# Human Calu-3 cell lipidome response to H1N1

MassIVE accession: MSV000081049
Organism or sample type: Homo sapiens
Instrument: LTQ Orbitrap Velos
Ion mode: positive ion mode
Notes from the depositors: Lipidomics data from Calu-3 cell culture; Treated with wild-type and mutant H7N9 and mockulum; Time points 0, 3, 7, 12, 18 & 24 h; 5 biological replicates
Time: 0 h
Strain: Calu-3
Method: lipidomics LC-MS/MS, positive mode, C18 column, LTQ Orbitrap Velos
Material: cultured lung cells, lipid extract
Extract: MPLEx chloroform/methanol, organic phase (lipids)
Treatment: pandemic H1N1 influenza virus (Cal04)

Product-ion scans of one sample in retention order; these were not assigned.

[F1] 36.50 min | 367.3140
309.0165 (10000)
340.0911 (5087)
349.2568 (3452)
331.2381 (1005)
307.1885 (764)
350.1898 (642)
175.1152 (606)
325.1436 (427)
309.8242 (353)
293.3434 (322)
225.1549 (295)
227.2320 (287)
337.4113 (283)
233.1733 (275)

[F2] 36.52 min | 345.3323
327.2578 (10000)
93.0003 (8906)
75.0687 (1658)
287.1656 (515)
328.1746 (471)
317.2097 (283)
231.0989 (283)
309.1574 (273)
141.1655 (262)
313.2039 (239)
113.1482 (230)
169.1644 (223)
197.2006 (213)
127.1114 (213)

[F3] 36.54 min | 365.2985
365.2989 (10000)
203.0499 (770)
123.1157 (473)
109.0996 (338)
95.0844 (299)
140.1801 (226)
145.0324 (223)
125.0927 (218)
251.7828 (213)
178.8473 (213)
163.9242 (208)
107.9295 (198)
178.7809 (194)
204.0024 (193)

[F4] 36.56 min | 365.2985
347.2207 (10000)
348.2303 (2452)
267.2153 (1641)
305.1819 (1511)
323.2111 (1370)
337.2643 (1204)
249.0822 (1055)
321.1909 (980)
302.8550 (930)
333.2648 (864)
277.2431 (722)
291.1623 (681)
285.2607 (676)
239.1814 (674)

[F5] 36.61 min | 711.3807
653.3473 (10000)
621.3994 (745)
613.6991 (681)
651.3917 (651)
693.4113 (525)
669.4021 (445)
447.2991 (426)
570.7407 (408)
675.4707 (357)
694.2812 (341)
626.1912 (297)
612.6112 (292)
676.6024 (285)
633.6644 (272)

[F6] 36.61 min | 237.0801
116.9666 (10000)
195.0333 (9224)
134.9768 (1133)
237.0803 (380)
152.9871 (314)
227.9224 (115)
118.9821 (101)

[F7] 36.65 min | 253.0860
168.9816 (10000)
229.9202 (4868)
108.9251 (4541)
195.0333 (4458)
116.9665 (3545)
132.9611 (1787)
192.9996 (1627)
211.0278 (1445)
239.9156 (1255)
235.2018 (927)
150.9537 (878)
126.9355 (842)
109.0997 (803)
150.9717 (696)

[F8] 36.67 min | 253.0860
195.0088 (10000)
235.1034 (8003)
210.9596 (6260)
192.9069 (3188)
217.0814 (1421)
207.1756 (1399)
177.0697 (1065)
236.0749 (739)
225.1750 (692)
197.1672 (666)
169.0034 (492)
175.0222 (468)
139.0771 (427)
155.1633 (413)

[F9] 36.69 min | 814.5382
797.5444 (10000)
727.6139 (7452)
796.5695 (6817)
629.5723 (6576)
756.5012 (6150)
755.6477 (6118)
183.9610 (5830)
717.1479 (4915)
594.5066 (4063)
729.6128 (3829)
778.6005 (3488)
607.7289 (2945)
713.2834 (2819)
630.1861 (2555)

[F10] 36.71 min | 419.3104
275.0742 (10000)
127.0780 (6221)
293.1182 (5854)
401.3054 (2573)
402.2456 (1945)
149.0372 (1259)
265.2727 (799)
359.2469 (694)
410.8500 (657)
360.3917 (492)
297.2555 (482)
383.3089 (397)
363.2071 (389)
167.1490 (355)

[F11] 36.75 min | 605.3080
605.3069 (10000)
399.1394 (7998)
337.1557 (1400)
225.0416 (1326)
269.0938 (1031)
335.1187 (764)
279.1296 (565)
315.0298 (271)
212.9855 (262)
547.4132 (257)
400.0118 (229)
281.0876 (207)
587.4819 (203)
161.0596 (195)

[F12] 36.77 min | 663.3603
605.3066 (10000)
184.0708 (6899)
495.2597 (2861)
551.3204 (1749)
527.2941 (1278)
185.0739 (748)
607.3810 (634)
399.1454 (460)
95.0844 (336)
616.4099 (239)
307.0771 (230)
504.5883 (224)
272.7513 (220)
325.9434 (214)

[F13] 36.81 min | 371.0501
328.9917 (10000)
259.1268 (9067)
355.1030 (5859)
353.1016 (4746)
241.1935 (3206)
195.0425 (3135)
128.9549 (2849)
147.0305 (2079)
295.0023 (1573)
311.0969 (949)
313.0621 (620)
111.0684 (503)
203.0662 (411)
354.2065 (389)

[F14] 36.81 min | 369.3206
369.3193 (10000)
324.3215 (2310)
327.0732 (2140)
261.0640 (172)
189.0814 (111)
122.8603 (108)
105.9146 (100)
137.9249 (86)
319.3745 (84)
335.3963 (84)
196.9258 (79)
113.8752 (78)
204.8932 (76)
323.2021 (69)

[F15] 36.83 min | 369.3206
327.1031 (10000)
351.2890 (7472)
324.3336 (2112)
281.0644 (1730)
287.2244 (1640)
243.1403 (1526)
259.2308 (1438)
352.2060 (1249)
328.0805 (1140)
313.2505 (1077)
215.1752 (937)
257.2672 (833)
341.2158 (733)
325.3669 (707)

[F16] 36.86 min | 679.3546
184.0705 (10000)
133.0843 (2002)
128.9514 (1566)
621.3039 (1236)
291.2291 (930)
185.0749 (817)
604.6997 (643)
95.0105 (626)
583.1298 (597)
434.9066 (591)
211.8325 (588)
333.3501 (578)
441.3901 (569)
197.8410 (555)

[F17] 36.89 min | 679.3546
662.4431 (10000)
661.4356 (5952)
621.4075 (5283)
619.2651 (2998)
184.0559 (2981)
594.2237 (2249)
616.5458 (1504)
643.4633 (1483)
606.3530 (1383)
623.4118 (1346)
401.2167 (1229)
580.8155 (1179)
334.9635 (1128)
573.3093 (1078)

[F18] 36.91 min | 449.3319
431.3312 (10000)
389.2803 (4763)
391.3517 (2220)
433.2329 (1970)
432.4335 (1860)
390.2234 (1143)
255.1087 (991)
413.3659 (967)
373.4395 (742)
305.1968 (722)
311.1190 (659)
403.2766 (657)
393.2244 (653)
359.3699 (619)

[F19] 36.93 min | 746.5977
184.0195 (10000)
605.5316 (2433)
728.5939 (1030)
729.5291 (884)
547.4242 (733)
687.3560 (440)
661.3385 (439)
561.6105 (415)
711.3923 (385)
339.2685 (324)
686.2893 (309)
688.3785 (239)
648.8611 (224)
473.2042 (189)

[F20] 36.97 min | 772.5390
183.9319 (10000)
754.6445 (6772)
728.3368 (1967)
687.2009 (1858)
755.5687 (1770)
713.4363 (1125)
736.3052 (1008)
396.3810 (801)
762.1331 (640)
367.3352 (617)
592.5808 (602)
341.6701 (545)
520.4567 (540)
532.7144 (535)

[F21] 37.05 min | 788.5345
603.5719 (10000)
184.0682 (5903)
729.6412 (1682)
728.2990 (994)
770.5082 (879)
767.0120 (878)
771.5602 (837)
710.6372 (685)
701.5914 (665)
742.7682 (601)
707.0177 (544)
717.4424 (536)
431.2947 (536)
779.4502 (487)

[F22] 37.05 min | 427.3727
111.0426 (10000)
129.0529 (6050)
101.0585 (5625)
147.0636 (750)
269.2073 (511)
409.2983 (288)
318.8549 (250)
95.0846 (228)
174.9689 (228)
375.3551 (222)
169.8468 (218)
223.8607 (216)
109.0997 (210)
225.1765 (206)

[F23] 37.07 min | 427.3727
269.1199 (10000)
287.1626 (2861)
128.9707 (1254)
409.2643 (626)
410.2875 (478)
110.9342 (367)
141.0270 (219)
367.3890 (158)
313.2565 (119)
418.6756 (119)
368.2160 (117)
339.1690 (112)
185.1704 (103)
254.9810 (102)

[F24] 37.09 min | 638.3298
622.3324 (10000)
621.5367 (1096)
583.3678 (1019)
582.3589 (189)
554.4590 (174)
579.2789 (148)
553.7723 (131)
519.3170 (125)
433.1349 (112)
401.3270 (108)

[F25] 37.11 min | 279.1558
205.0107 (10000)
261.2711 (3481)
148.9689 (2791)
167.0633 (1168)
223.1868 (599)
243.1596 (574)
233.0719 (465)
262.1004 (346)
191.1760 (318)
219.1249 (308)
215.1497 (264)
209.1905 (189)
183.1122 (183)
195.0692 (158)

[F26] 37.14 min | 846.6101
661.7225 (10000)
787.6449 (2396)
828.7214 (1797)
759.6211 (1511)
846.6088 (1145)
829.5345 (862)
564.3754 (684)
790.4912 (679)
783.2102 (486)
659.2638 (394)
510.2675 (391)
799.6539 (378)
788.6543 (362)
800.5636 (357)

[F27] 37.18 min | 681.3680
621.3014 (10000)
262.2493 (1672)
184.0707 (1128)
377.0882 (537)
263.2530 (346)
535.5067 (265)
321.0231 (226)
250.2485 (209)
509.1695 (206)
666.1064 (190)
135.8951 (188)
357.0885 (173)
220.2098 (165)
121.9925 (164)

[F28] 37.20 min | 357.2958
316.8537 (10000)
267.9638 (3257)
115.0374 (3140)
326.8487 (2805)
227.9220 (1932)
287.0032 (795)
298.8419 (591)
317.8574 (544)
237.9173 (461)
276.8107 (353)
279.9520 (312)
265.9362 (248)
339.0106 (225)
286.0047 (203)

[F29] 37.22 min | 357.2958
245.1440 (10000)
115.0296 (3716)
132.9581 (2230)
339.2046 (2141)
227.1119 (1473)
340.2357 (509)
283.3485 (412)
313.0959 (401)
315.1324 (295)
269.1149 (269)
299.0124 (264)
297.2415 (214)
247.1970 (200)
321.2268 (167)

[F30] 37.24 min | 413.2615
301.1502 (10000)
255.0993 (7621)
395.2072 (7614)
269.1600 (5714)
396.3102 (3274)
273.2115 (2792)
312.9988 (1850)
355.0961 (1712)
353.2115 (1389)
128.9770 (1381)
302.1599 (1127)
287.3263 (1031)
111.0413 (980)
267.3253 (847)

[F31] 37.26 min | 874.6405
689.7102 (10000)
787.4938 (2661)
789.4906 (2113)
856.5774 (950)
815.5643 (925)
755.1095 (779)
590.2054 (731)
776.7378 (614)
309.3091 (384)
814.8206 (353)
730.5516 (349)
487.2191 (344)
863.2213 (331)
541.1755 (323)

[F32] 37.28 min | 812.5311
725.5894 (10000)
605.5657 (9854)
714.5851 (9419)
207.8701 (9268)
627.6257 (8979)
753.5746 (3789)
794.7091 (1725)
756.1010 (1461)
727.0770 (1085)
645.4601 (933)
184.1154 (894)
454.4123 (881)
727.9039 (861)
528.4521 (754)

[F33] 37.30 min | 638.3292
582.2379 (10000)
526.1763 (3347)
621.3023 (2120)
581.2339 (1459)
525.1749 (931)
393.0813 (845)
394.0849 (824)
339.3222 (818)
337.0208 (573)
311.2896 (363)
338.0195 (341)
536.1882 (273)
283.2643 (272)
460.4343 (258)

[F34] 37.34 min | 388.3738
296.3279 (10000)
133.0843 (9859)
91.0532 (5652)
371.2280 (2773)
218.9933 (2705)
346.6713 (2613)
170.8356 (2377)
278.9276 (2352)
310.9739 (2193)
105.8479 (2188)
142.9360 (2152)
92.1016 (2102)
164.9251 (2018)
185.2217 (1793)

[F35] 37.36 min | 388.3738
371.2209 (10000)
370.3244 (1046)
344.1953 (430)
372.0381 (380)
346.1557 (358)
328.1281 (257)
353.2786 (208)
269.1995 (194)
361.1237 (189)
343.1710 (175)
330.0664 (162)
300.1882 (144)
319.2666 (144)
272.0632 (133)

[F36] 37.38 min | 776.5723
183.9940 (10000)
591.5969 (7983)
758.6019 (7900)
759.6022 (3845)
732.6454 (2064)
733.6189 (1991)
717.3229 (1980)
696.1228 (1880)
185.0116 (1553)
522.3884 (1504)
571.2987 (1257)
592.5553 (1249)
486.3643 (1168)
587.6467 (1003)

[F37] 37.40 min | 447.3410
141.0662 (10000)
289.1530 (8828)
431.1565 (6797)
307.1190 (6333)
429.2398 (6045)
391.1442 (3516)
430.2729 (3167)
85.1019 (2469)
387.4042 (2024)
362.1542 (1807)
389.3203 (1182)
419.1162 (1007)
405.6779 (936)
149.0831 (880)

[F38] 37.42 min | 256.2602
238.2185 (10000)
239.2097 (7983)
196.1764 (2896)
195.1263 (2441)
215.1376 (2319)
154.1004 (1528)
199.1972 (974)
198.2219 (944)
146.1113 (688)
203.1942 (603)
178.2297 (603)
213.1079 (537)
220.1176 (482)
102.1000 (355)

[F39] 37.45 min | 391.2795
279.1011 (10000)
148.9717 (8105)
113.0705 (2483)
261.1139 (2201)
166.9575 (2068)
373.1336 (439)
251.0832 (169)
279.8482 (123)
331.3079 (114)

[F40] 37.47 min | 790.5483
605.5870 (10000)
184.0913 (1719)
731.5919 (1511)
772.6691 (1357)
773.7600 (580)
756.7782 (432)
746.7872 (418)
727.3800 (417)
591.3247 (399)
732.5420 (378)
703.7013 (371)
758.5544 (360)
526.2842 (347)
730.5321 (346)

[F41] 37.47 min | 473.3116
361.1877 (10000)
417.2494 (2705)
305.1257 (1311)
473.3089 (226)

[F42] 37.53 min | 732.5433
183.9828 (10000)
714.5474 (1661)
715.5493 (1309)
547.5165 (1064)
697.4862 (625)
672.2932 (588)
591.5583 (544)
643.3612 (482)
700.6621 (438)
634.7521 (411)
464.2830 (344)
573.6140 (295)
674.4666 (290)
496.3677 (273)

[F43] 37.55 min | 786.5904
183.9919 (10000)
768.5125 (1926)
601.5365 (1129)
727.6562 (877)
568.5304 (726)
733.9817 (596)
701.5262 (502)
728.6185 (502)
688.6229 (471)
730.6057 (434)
729.5115 (428)
567.8715 (349)
583.4474 (346)
713.5719 (336)

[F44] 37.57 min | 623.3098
623.3086 (10000)
435.1540 (1221)
434.1512 (1121)
433.1485 (425)
147.1149 (167)
244.9936 (163)
378.0897 (146)
148.1180 (118)
379.0908 (106)
377.0879 (92)
189.1614 (75)
567.2463 (70)
190.1639 (65)
296.1100 (64)

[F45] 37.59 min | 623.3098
567.2842 (10000)
511.1810 (3604)
566.2426 (2716)
435.2244 (2619)
434.1382 (2453)
510.2061 (2221)
336.1964 (1087)
433.1559 (966)
272.1963 (865)
337.1667 (615)
335.2801 (576)
455.1914 (517)
273.1788 (495)
279.1310 (493)

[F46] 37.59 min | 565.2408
509.1779 (10000)
223.0487 (7773)
279.1107 (7485)
453.1168 (6177)
271.2019 (5889)
565.2399 (4905)
215.1400 (4475)
335.1726 (2849)
377.0866 (1642)
159.0784 (1437)
397.0546 (1317)
213.1608 (1038)
241.0591 (1005)
297.1212 (912)

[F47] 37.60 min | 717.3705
219.1710 (10000)
184.0706 (7109)
217.1554 (2368)
163.1094 (1052)
482.1834 (557)
115.0743 (543)
161.0930 (447)
185.0746 (410)
177.0885 (363)
133.0834 (356)
263.0978 (310)
97.0748 (287)
570.9758 (281)
101.0583 (273)

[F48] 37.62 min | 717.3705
699.4071 (10000)
219.2252 (4429)
482.3334 (4302)
184.0579 (3779)
217.0639 (3719)
700.5883 (3310)
644.4393 (2164)
657.5123 (1890)
707.9154 (1611)
660.8318 (1597)
522.3141 (1417)
570.9690 (1353)
632.1688 (1137)
680.4266 (1131)

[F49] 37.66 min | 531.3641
341.0261 (10000)
471.3990 (7297)
513.2892 (7010)
510.0322 (6835)
445.7521 (5754)
313.1034 (5636)
371.2245 (5240)
401.0099 (4782)
488.3618 (3588)
485.1972 (3490)

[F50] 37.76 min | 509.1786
223.0489 (10000)
453.1172 (3997)
509.1784 (2502)
279.1109 (2240)
397.0551 (1595)
241.0593 (1548)
297.1213 (1132)
175.0131 (439)
143.0837 (309)
159.0784 (268)
205.0386 (243)
141.0682 (190)
267.1109 (183)
215.1402 (137)

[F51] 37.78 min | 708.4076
184.0706 (10000)
621.3011 (2974)
185.0740 (1631)
509.1727 (1445)
510.1436 (468)
623.2150 (456)
567.1590 (426)
131.9487 (390)
186.0754 (385)
279.1092 (382)
162.8350 (374)
271.1978 (351)
390.1721 (344)
285.8317 (337)

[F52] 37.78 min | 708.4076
621.4464 (10000)
699.0464 (7152)
527.8437 (5296)
275.1805 (4692)
338.1978 (4438)
623.1096 (4228)
337.2694 (3905)
397.8596 (3649)
689.6576 (3426)
484.5234 (3264)
522.3524 (3256)
525.5266 (3152)
649.6694 (2716)
533.3795 (2527)

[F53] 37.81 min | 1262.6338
952.0521 (10000)
953.0580 (2666)
1246.0205 (1638)
1213.6415 (1377)
1057.3381 (1229)
773.2692 (812)
763.4156 (722)
1203.7527 (466)

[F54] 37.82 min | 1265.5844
644.3344 (10000)
645.2982 (6733)
643.3004 (6104)
646.2721 (145)

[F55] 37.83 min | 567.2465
511.1866 (10000)
510.3025 (3074)
336.1308 (973)
337.2282 (928)
378.1235 (643)
379.1256 (591)
509.4492 (584)
455.1588 (496)
377.1847 (448)
272.1982 (400)
273.1002 (395)
454.1659 (382)
335.2085 (335)
281.0504 (301)

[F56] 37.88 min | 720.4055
621.4779 (10000)
184.1222 (5637)
702.6018 (4904)
660.4840 (4845)
262.2383 (3703)
437.3470 (3527)
674.1704 (3245)
535.5883 (2874)
353.3524 (2872)
661.3875 (2597)
665.4872 (2595)
683.4515 (2560)
357.3335 (2389)
273.1696 (2094)

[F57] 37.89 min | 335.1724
279.0747 (10000)
271.2432 (4873)
243.1990 (4744)
223.0387 (3555)
215.1177 (1132)
281.3003 (1011)
277.1506 (901)
213.2371 (605)
253.2748 (528)
269.2799 (262)
249.2135 (260)
305.1920 (260)
205.0677 (253)
255.0945 (239)

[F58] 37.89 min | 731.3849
184.0709 (10000)
643.2852 (2583)
111.0542 (1053)
111.0906 (914)
185.0739 (805)
509.1617 (374)
512.8601 (338)
221.8138 (305)
356.1620 (280)
313.8866 (267)
328.1346 (267)
187.0135 (264)
474.0801 (258)
162.8951 (257)

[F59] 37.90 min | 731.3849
731.3905 (10000)
184.1108 (3289)
709.5278 (2251)
632.4093 (2108)
684.4365 (1974)
637.3898 (1801)
669.2899 (1427)
672.4268 (1346)
674.6062 (1249)
714.3513 (1087)
386.3571 (986)
482.1154 (936)
712.2616 (935)
464.1934 (925)

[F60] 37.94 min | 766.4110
128.1053 (10000)
184.0706 (6499)
146.1155 (3181)
124.9984 (324)
243.0298 (279)
185.0731 (246)
523.7950 (209)
325.1530 (187)
136.8455 (182)
610.7866 (182)
675.5427 (172)
323.9915 (166)
100.0119 (164)
427.2978 (162)

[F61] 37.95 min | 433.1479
433.1484 (10000)
244.9942 (2173)
377.0869 (1469)
147.1150 (1105)
321.0246 (916)
98.9831 (372)
223.0489 (371)
279.1108 (346)
215.1401 (243)
163.0134 (170)
189.1612 (166)
161.1305 (130)
159.0783 (102)
226.9838 (101)

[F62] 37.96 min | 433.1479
377.0733 (10000)
320.9644 (3013)
279.0313 (2625)
244.9833 (1682)
215.2064 (1472)
223.0564 (1011)
147.1221 (499)
226.9852 (425)
378.0722 (325)
187.1697 (267)
335.0976 (260)
321.9987 (162)
193.0100 (157)
241.1824 (127)

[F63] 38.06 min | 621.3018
621.3013 (10000)
509.1776 (3691)
433.1482 (2649)
271.2018 (2008)
279.1105 (2003)
453.1165 (1704)
223.0486 (1498)
335.1726 (1180)
215.1399 (1143)
565.2394 (456)
159.0781 (428)
243.1709 (409)
377.0864 (403)
213.1608 (388)

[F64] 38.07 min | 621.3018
565.2826 (10000)
509.2263 (4333)
335.1751 (1842)
271.2017 (1364)
433.1743 (953)
241.2027 (784)
279.0900 (535)
453.1501 (441)
215.1190 (414)
564.6460 (272)
566.0776 (195)
243.1920 (169)
377.1290 (119)
159.0498 (116)

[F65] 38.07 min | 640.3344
623.3737 (10000)
624.5394 (1267)
520.1204 (1165)
621.6300 (1094)
434.1255 (572)
388.4393 (428)
432.4077 (388)
635.2421 (358)
586.0352 (307)

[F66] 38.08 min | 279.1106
223.0450 (10000)
215.2215 (3135)
197.0052 (586)
192.9283 (534)
260.9305 (441)
187.1195 (394)
167.1641 (303)

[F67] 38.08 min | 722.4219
184.0706 (10000)
100.1108 (7075)
102.0900 (4824)
102.1264 (3303)
101.1142 (2236)
185.0744 (1294)
509.1643 (357)
623.3119 (299)
186.0746 (291)
133.0836 (266)
621.2910 (256)
622.3089 (207)
453.0948 (174)
102.0647 (128)

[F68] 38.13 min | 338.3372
321.3023 (10000)
303.3069 (6914)
111.1527 (2600)
142.1065 (1316)
278.1718 (1311)
149.1224 (1288)
121.1071 (1097)
198.1565 (919)
156.0595 (881)
163.0686 (657)
254.2733 (643)
322.2176 (587)
178.9572 (481)
279.1259 (446)

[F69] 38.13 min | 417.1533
417.1534 (10000)
228.9993 (1750)
147.1148 (1141)
361.0914 (1057)
147.0186 (459)
165.0288 (456)
305.0296 (455)
223.0487 (378)
279.1107 (363)
215.1399 (321)
117.0085 (290)
189.1610 (205)
210.9889 (185)
161.1304 (134)

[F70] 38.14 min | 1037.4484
726.8855 (10000)
1035.2793 (6035)
580.6869 (5335)
906.8777 (4831)
685.2474 (4654)
831.1191 (4377)
416.4394 (3918)
1009.9886 (3424)
981.0952 (3273)
832.0365 (3229)
769.6088 (3178)
951.3069 (2748)
947.3907 (2475)
995.4200 (1164)

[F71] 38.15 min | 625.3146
625.3139 (10000)
436.1563 (1582)
437.1591 (1132)
435.1539 (834)
380.0942 (226)
148.1185 (206)
434.1504 (206)
147.1148 (196)
379.0914 (191)
246.9989 (172)
381.0963 (106)
323.0284 (96)
190.1644 (89)
324.0337 (78)

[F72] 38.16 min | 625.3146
569.3704 (10000)
436.1494 (4659)
568.3497 (4125)
512.2373 (2672)
513.3239 (2337)
419.2189 (1446)
435.2094 (1409)
354.3219 (1332)
437.3770 (1310)
337.2040 (1181)
160.0486 (1155)
341.2911 (1068)
511.1941 (991)
267.2231 (972)

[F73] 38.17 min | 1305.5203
685.2214 (10000)
684.2253 (2573)
683.2216 (1669)
669.1904 (420)
1305.5176 (303)
629.1595 (144)
668.1954 (122)

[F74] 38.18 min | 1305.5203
685.2817 (10000)
684.3600 (3137)
683.3292 (1881)
685.9112 (406)
669.2895 (365)
1037.5496 (147)
953.5300 (134)
668.4022 (106)

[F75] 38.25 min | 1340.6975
719.4310 (10000)
720.4368 (3887)
1322.7849 (1388)
1279.4036 (1035)
1283.8499 (769)
1036.5897 (705)
663.9252 (667)
1075.9014 (657)
1284.4860 (566)
913.4106 (561)
718.1641 (556)
1213.0292 (505)
1323.8049 (500)
818.7828 (473)

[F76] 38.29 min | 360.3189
305.1025 (10000)
147.0826 (2047)
223.2837 (1451)
165.0449 (1367)
279.0555 (1039)
330.3428 (954)
229.1958 (876)
331.0042 (734)
159.0873 (682)
116.9846 (570)
233.0811 (557)
343.2283 (527)
342.1742 (516)
297.1734 (432)

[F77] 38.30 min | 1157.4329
685.2212 (10000)
1101.3680 (2327)
684.2260 (1484)
683.2232 (834)
481.0717 (740)
669.1892 (256)
317.0506 (158)
231.1816 (130)
1097.2323 (125)
586.6555 (116)
344.6598 (108)

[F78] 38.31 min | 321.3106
321.3109 (10000)
303.3009 (2343)
97.1001 (2189)
95.0844 (1869)
109.0999 (1661)
111.1155 (1405)
123.1153 (1089)
223.0488 (997)
135.1151 (955)
121.0997 (847)
149.1305 (797)
147.0185 (524)
137.1307 (493)
111.0791 (468)

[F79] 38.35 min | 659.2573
603.2720 (10000)
428.2847 (7677)
641.5280 (6798)
604.0865 (6711)
359.3032 (5942)
374.0510 (5826)
321.2933 (5783)
638.2922 (5198)
150.0118 (4997)
217.0762 (4443)
575.7360 (4270)
623.0250 (4075)
577.9394 (3608)
377.3401 (3331)

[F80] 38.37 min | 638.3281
622.3267 (10000)
583.2250 (2542)
621.4048 (1122)
433.2780 (676)
554.1312 (309)
595.2603 (295)
297.3114 (261)
451.7124 (223)
623.1237 (205)
517.7183 (204)
401.1303 (179)
493.3450 (172)
311.3614 (166)

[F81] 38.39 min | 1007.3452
479.0739 (10000)
895.2213 (9878)
497.0844 (1031)
463.0434 (906)
315.0527 (577)
643.0958 (456)
333.0628 (342)
731.1992 (342)
831.2495 (106)

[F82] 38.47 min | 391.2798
279.2481 (10000)
374.4177 (5455)
333.3851 (5117)
373.3802 (4960)
195.1378 (3490)
177.0479 (3416)
389.4678 (3015)
360.9400 (2854)
331.0452 (2666)
305.9534 (2614)
191.1800 (2400)
277.1356 (2329)
241.1091 (2282)
149.0157 (2172)

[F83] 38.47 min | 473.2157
473.2147 (10000)
417.1529 (8301)
361.0911 (2051)
147.0185 (1858)
165.0290 (1755)
117.0085 (1350)
228.9988 (1237)
417.2148 (1132)
361.1829 (1111)
305.0293 (903)
147.1145 (671)
210.9886 (495)
387.1454 (297)
329.2386 (280)

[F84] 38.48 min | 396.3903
223.0486 (10000)
241.0590 (3579)
159.0780 (1289)
175.0129 (576)
205.0384 (539)
143.0835 (427)
147.0185 (426)
239.0427 (396)
141.0679 (307)
195.0543 (302)
303.0137 (250)
211.0490 (230)
183.0173 (166)
372.8102 (124)

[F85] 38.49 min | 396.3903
223.0292 (10000)
378.2711 (2117)
379.3321 (2039)
294.9954 (850)
311.0120 (674)
317.6650 (658)
234.2729 (616)
290.2942 (593)
363.9275 (467)
284.1556 (438)
369.2453 (432)
352.0046 (426)
307.1215 (418)
298.3718 (416)

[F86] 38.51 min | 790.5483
605.5884 (10000)
572.3353 (3305)
184.1167 (3184)
772.6274 (2939)
731.4988 (2485)
649.5978 (2399)
435.1439 (1748)
591.4050 (1370)
640.1481 (1219)
747.6400 (1130)
730.4475 (1107)
463.2484 (939)
436.1363 (831)
650.4228 (703)

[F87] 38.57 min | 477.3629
458.9998 (10000)
433.2986 (7770)
460.2004 (5496)
417.1292 (5279)
419.3384 (4028)
290.2978 (2743)
155.0890 (2607)
408.9471 (2213)
440.7407 (2076)
319.0332 (1956)
391.9012 (1912)
418.2526 (1743)
385.0396 (1724)
427.4069 (1629)

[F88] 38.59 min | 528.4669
511.3394 (10000)
510.2703 (5664)
470.1326 (3848)
493.4474 (2612)
484.9476 (2451)
447.2555 (2310)
468.8479 (2294)
444.0027 (1732)
419.7980 (1620)
443.0397 (1553)
349.2300 (1437)
355.2136 (1428)
328.3136 (1324)
505.9577 (1270)

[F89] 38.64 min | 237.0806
116.9666 (10000)
195.0334 (6836)
134.9769 (1005)
223.0607 (578)
152.9872 (292)
207.0657 (135)

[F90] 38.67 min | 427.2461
269.1463 (10000)
329.0935 (4578)
261.0216 (4058)
247.0099 (3838)
287.1916 (2585)
178.9317 (2542)
129.0217 (1177)
409.0633 (710)
111.0231 (403)
410.2455 (388)
343.1304 (342)
195.0290 (307)
164.9615 (297)
367.2015 (218)

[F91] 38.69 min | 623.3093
623.3085 (10000)
435.1538 (1249)
434.1511 (1188)
433.1483 (344)
272.2051 (148)
511.1843 (142)
147.1144 (141)
379.0906 (124)
567.2446 (124)
148.1184 (121)
216.1433 (117)
378.0886 (117)
244.9941 (116)
296.1094 (110)
